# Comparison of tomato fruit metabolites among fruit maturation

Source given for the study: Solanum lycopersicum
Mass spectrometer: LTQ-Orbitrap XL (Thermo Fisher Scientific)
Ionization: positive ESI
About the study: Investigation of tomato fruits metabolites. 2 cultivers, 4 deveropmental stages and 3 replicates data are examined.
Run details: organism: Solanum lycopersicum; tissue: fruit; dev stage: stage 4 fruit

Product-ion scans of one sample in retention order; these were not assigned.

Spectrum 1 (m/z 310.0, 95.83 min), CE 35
# mass  Height
201.8  51
204.0  88
208.9  34
243.9  139
245.0  35
246.0  298
246.9  36
267.9  414
282.0  854
309.9  1000

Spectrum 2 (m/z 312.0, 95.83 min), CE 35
# mass  Height
203.9  107
205.9  71
227.0  40
246.0  311
246.9  71
248.0  158
269.9  498
284.0  960
294.0  100
311.9  1000

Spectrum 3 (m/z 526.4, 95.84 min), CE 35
# mass  Height
327.1  1000
509.0  585

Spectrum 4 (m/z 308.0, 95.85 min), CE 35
# mass  Height
174.8  25
201.8  166
208.1  48
209.1  39
243.9  500
244.9  78
265.8  393
279.9  847
290.1  66
307.9  1000

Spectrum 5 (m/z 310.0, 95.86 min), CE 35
# mass  Height
202.0  47
203.9  85
209.0  30
243.9  189
245.2  41
246.0  325
247.1  38
267.8  392
281.9  933
309.9  1000

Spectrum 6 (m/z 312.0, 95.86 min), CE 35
# mass  Height
203.9  69
205.9  57
246.0  381
247.3  77
248.0  150
269.8  409
283.9  896
294.1  110
295.0  38
311.9  1000

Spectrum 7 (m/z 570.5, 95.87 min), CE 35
# mass  Height
177.0  25
371.1  1000
541.2  36
541.9  22
553.1  349

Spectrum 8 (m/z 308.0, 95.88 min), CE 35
# mass  Height
174.8  27
201.8  148
208.0  41
208.9  51
244.0  515
245.0  65
265.9  366
279.9  862
290.0  55
307.9  1000

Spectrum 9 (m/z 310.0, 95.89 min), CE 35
# mass  Height
202.0  46
204.0  84
208.9  32
243.9  158
245.9  386
246.9  41
267.9  406
281.9  947
292.1  23
310.0  1000

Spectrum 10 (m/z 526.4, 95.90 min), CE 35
# mass  Height
327.1  1000
508.4  68
509.0  507

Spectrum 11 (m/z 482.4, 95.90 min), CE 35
# mass  Height
283.1  770
464.3  73
465.0  1000

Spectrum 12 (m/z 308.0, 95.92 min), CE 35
# mass  Height
174.9  27
202.0  122
208.0  34
209.1  39
243.9  533
245.0  66
265.8  371
279.9  877
290.1  34
307.9  1000
